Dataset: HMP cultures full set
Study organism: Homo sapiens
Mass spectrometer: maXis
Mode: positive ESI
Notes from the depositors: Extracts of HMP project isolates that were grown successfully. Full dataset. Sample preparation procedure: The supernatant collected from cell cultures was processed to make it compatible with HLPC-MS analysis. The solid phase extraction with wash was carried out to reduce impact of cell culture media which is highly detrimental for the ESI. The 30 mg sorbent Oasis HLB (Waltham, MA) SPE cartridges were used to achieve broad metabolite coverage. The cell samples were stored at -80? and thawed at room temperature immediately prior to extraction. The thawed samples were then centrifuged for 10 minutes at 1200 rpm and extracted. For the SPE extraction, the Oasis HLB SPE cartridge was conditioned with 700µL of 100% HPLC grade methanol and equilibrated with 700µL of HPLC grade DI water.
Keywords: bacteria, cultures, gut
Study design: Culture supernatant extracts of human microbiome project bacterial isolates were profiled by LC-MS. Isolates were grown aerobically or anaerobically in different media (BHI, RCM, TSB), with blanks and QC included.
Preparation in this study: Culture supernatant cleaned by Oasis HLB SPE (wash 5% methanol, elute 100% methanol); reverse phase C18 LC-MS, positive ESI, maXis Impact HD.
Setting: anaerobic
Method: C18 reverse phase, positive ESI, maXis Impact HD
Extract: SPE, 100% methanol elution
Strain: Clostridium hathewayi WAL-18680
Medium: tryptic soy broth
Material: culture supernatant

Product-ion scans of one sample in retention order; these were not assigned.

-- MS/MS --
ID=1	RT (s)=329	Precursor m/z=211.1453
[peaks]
211.1434,100%
195.0528,8%
183.1449,12%
181.0798,12%
154.0752,15%
151.0819,8%
143.9958,6%
128.0711,6%
114.0912,12%
86.0964,15%

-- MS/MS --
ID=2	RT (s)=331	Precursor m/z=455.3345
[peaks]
455.3350,100%
409.2267,7%
293.0644,7%
227.9436,11%
210.0666,8%
205.1645,8%
176.8770,7%
165.0369,8%
157.0725,9%
121.1023,8%

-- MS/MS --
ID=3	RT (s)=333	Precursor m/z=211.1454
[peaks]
211.1478,100%
194.1205,8%
185.1317,10%
185.0793,12%
184.1560,8%
155.0815,8%
138.1165,7%
114.0912,7%
98.0597,16%
86.0950,20%

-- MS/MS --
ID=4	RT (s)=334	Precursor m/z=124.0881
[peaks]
124.0858,100%
113.9650,10%
84.9657,19%

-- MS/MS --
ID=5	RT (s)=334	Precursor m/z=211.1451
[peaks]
211.1431,100%
185.1659,19%
185.0595,9%
180.0030,12%
153.0704,9%
126.0799,9%
115.0923,11%
114.0845,13%
86.0968,24%
84.9623,8%

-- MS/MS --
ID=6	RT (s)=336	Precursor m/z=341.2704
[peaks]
341.2679,100%
339.2159,9%
292.1013,9%
285.2050,11%
246.8815,10%
143.0559,9%
128.0708,9%
114.1380,11%
113.1286,13%
84.0827,13%

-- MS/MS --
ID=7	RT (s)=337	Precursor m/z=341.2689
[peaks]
341.2704,100%
283.9713,10%
276.0586,7%
239.2381,14%
230.0479,11%
221.1562,13%
125.9596,8%
85.1000,17%
83.0852,6%
81.0631,9%

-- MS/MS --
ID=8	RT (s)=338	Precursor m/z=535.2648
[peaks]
535.2683,36%
501.0417,8%
437.1519,10%
376.4159,7%
367.8866,9%
341.2718,13%
341.1699,8%
195.0022,100%
126.0997,6%
116.0816,8%

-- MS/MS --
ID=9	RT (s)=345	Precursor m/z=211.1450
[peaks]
211.1421,100%
187.9705,9%
185.1284,11%
183.1416,22%
182.0829,7%
146.0569,10%
138.1273,6%
137.0772,8%
98.0595,19%
86.0924,16%

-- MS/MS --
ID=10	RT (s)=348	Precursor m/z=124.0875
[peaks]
124.0893,100%
112.0603,6%
102.9733,19%
82.0653,5%

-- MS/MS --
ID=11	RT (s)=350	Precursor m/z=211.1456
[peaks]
211.1434,100%
209.0163,8%
192.1237,7%
183.1486,12%
162.1141,7%
151.0430,9%
149.0649,10%
143.9962,8%
98.0617,7%
86.0962,11%

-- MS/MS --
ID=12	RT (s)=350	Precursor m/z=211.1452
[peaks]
211.1470,100%
170.0704,9%
169.0747,9%
167.2014,7%
167.0292,7%
156.1602,6%
156.0826,13%
142.0880,7%
138.1248,15%
126.0739,5%

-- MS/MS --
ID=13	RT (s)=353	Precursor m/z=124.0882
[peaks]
124.0912,100%
112.9709,15%
112.0396,12%
106.0666,12%
105.0686,8%
102.9542,14%
101.9478,6%
101.0131,13%
80.0556,14%
74.9381,7%

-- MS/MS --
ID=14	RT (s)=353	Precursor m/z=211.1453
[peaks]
211.1474,100%
185.0737,6%
168.1370,7%
162.0100,7%
155.0784,12%
154.0749,20%
151.9392,5%
143.9273,6%
128.0762,6%
86.0995,26%

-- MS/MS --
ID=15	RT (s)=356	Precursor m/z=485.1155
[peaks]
426.2017,64%
421.9339,73%
354.6997,100%
302.0637,58%
291.0637,62%
227.0170,58%
210.9557,82%
195.0990,76%
179.0039,64%
76.9757,71%

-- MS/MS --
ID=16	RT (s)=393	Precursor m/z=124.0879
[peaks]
124.0860,100%
106.0717,11%

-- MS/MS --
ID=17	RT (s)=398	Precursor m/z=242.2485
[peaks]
242.2469,100%
238.9513,7%
202.8648,5%
200.2380,7%
197.1326,6%
184.9313,5%
131.0826,8%
101.0934,8%
95.0855,6%
84.0783,9%

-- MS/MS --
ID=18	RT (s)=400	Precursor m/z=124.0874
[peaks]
124.0881,100%
123.0915,19%
123.0690,6%

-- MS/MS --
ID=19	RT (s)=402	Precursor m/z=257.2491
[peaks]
257.2531,100%
187.1731,16%
173.1511,12%
153.1821,13%
121.1030,10%
111.0802,10%
101.0626,18%
89.0594,22%
85.1017,22%
83.0501,10%

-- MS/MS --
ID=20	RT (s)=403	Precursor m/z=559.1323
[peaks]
559.1345,100%
405.2248,5%
391.8075,4%
373.1038,7%
356.0791,5%
328.1920,5%
301.2173,14%
270.9908,4%
240.0783,5%
197.0909,5%

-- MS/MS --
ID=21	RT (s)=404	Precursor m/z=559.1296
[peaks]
559.1317,100%
384.7209,12%
360.1885,35%
342.1900,12%
232.0886,20%
225.0640,24%
217.1203,12%
185.8835,14%
162.9170,12%
75.0427,13%

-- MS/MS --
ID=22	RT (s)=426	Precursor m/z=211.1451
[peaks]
211.1468,100%
181.0466,8%
177.0929,4%
167.1501,11%
155.0839,7%
151.1129,6%
151.0768,6%
114.0935,7%
98.0596,8%
86.0982,13%

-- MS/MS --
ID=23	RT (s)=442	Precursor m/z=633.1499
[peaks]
633.1536,100%
373.1026,5%
371.1035,5%
357.0667,7%
355.0870,5%
284.0316,5%
283.0423,6%
281.0540,8%
225.0460,9%
149.0457,5%

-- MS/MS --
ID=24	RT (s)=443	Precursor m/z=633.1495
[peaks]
633.1514,100%
447.1216,8%
374.1009,10%
373.1019,8%
371.0934,6%
370.2466,6%
300.0641,7%
225.0539,11%
210.0292,7%
149.0467,6%

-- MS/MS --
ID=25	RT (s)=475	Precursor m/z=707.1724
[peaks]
707.1706,100%
564.5142,4%
431.0793,4%
372.1099,5%
371.1057,6%
357.0747,5%
355.0695,3%
299.0663,6%
225.0463,4%
223.0630,6%

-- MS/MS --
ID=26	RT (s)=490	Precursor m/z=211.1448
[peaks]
211.1418,100%
183.1451,9%
171.1821,6%
168.0887,8%
154.0761,14%
99.0639,16%
98.0561,9%
86.0980,9%

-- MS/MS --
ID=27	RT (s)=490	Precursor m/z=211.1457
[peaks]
211.1424,100%
196.0689,9%
183.1479,7%
165.0782,12%
163.0840,14%
156.1569,9%
154.0762,5%
114.0909,7%
87.0988,6%
85.1042,10%

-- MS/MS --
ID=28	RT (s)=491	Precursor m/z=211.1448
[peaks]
211.1476,100%
209.1230,5%
195.0870,8%
170.0775,5%
169.0841,10%
155.1572,8%
154.0708,5%
114.0922,5%
98.0548,8%
86.0946,6%

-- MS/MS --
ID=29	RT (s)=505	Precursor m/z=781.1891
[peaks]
781.1885,100%
446.1195,6%
373.1019,11%
372.1004,7%
371.1049,16%
357.0638,10%
356.0706,9%
299.0648,16%
285.0108,7%
223.0648,8%

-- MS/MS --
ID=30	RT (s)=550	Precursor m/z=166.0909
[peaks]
148.0886,10%
139.1301,7%
126.1000,7%
124.0853,27%
121.0919,7%
120.0823,100%
108.0543,7%
93.0714,5%
84.0424,16%
83.0566,11%

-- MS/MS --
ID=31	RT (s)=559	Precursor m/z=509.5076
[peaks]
509.5030,61%
310.3101,17%
299.3049,47%
283.2826,25%
282.2800,96%
281.2947,27%
271.2747,42%
255.2537,24%
254.2482,100%
253.2665,16%

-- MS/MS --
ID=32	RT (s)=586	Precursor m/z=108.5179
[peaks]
97.0099,85%
88.0043,100%

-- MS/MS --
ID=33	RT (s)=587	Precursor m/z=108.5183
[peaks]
99.5152,100%

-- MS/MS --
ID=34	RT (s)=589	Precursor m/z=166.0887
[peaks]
166.0896,21%
149.0598,4%
124.0877,7%
121.0853,10%
120.0818,100%

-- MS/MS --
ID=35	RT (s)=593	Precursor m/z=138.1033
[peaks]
138.1049,100%
122.0850,6%
121.0791,11%
119.0724,5%
97.0714,5%
81.0452,8%

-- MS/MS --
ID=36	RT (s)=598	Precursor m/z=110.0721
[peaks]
110.1009,5%
110.0721,100%
110.0519,7%
109.0773,36%

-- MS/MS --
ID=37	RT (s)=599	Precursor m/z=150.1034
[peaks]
150.1052,100%
136.1074,8%
135.0775,7%
122.0733,8%
121.0944,7%
118.0525,7%
110.0573,12%
109.0787,16%
108.0562,18%
82.9430,7%

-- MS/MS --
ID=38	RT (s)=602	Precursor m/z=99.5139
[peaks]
98.0076,20%
97.0115,100%
96.0091,8%
93.0030,6%
89.0035,20%
88.0058,69%
87.0056,22%
79.9988,5%
79.0013,17%
78.0002,7%

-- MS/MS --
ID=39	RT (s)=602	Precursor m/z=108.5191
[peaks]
99.9460,6%
97.0096,10%
96.0100,44%
88.0068,10%
87.0052,100%
86.0084,12%
78.0002,16%
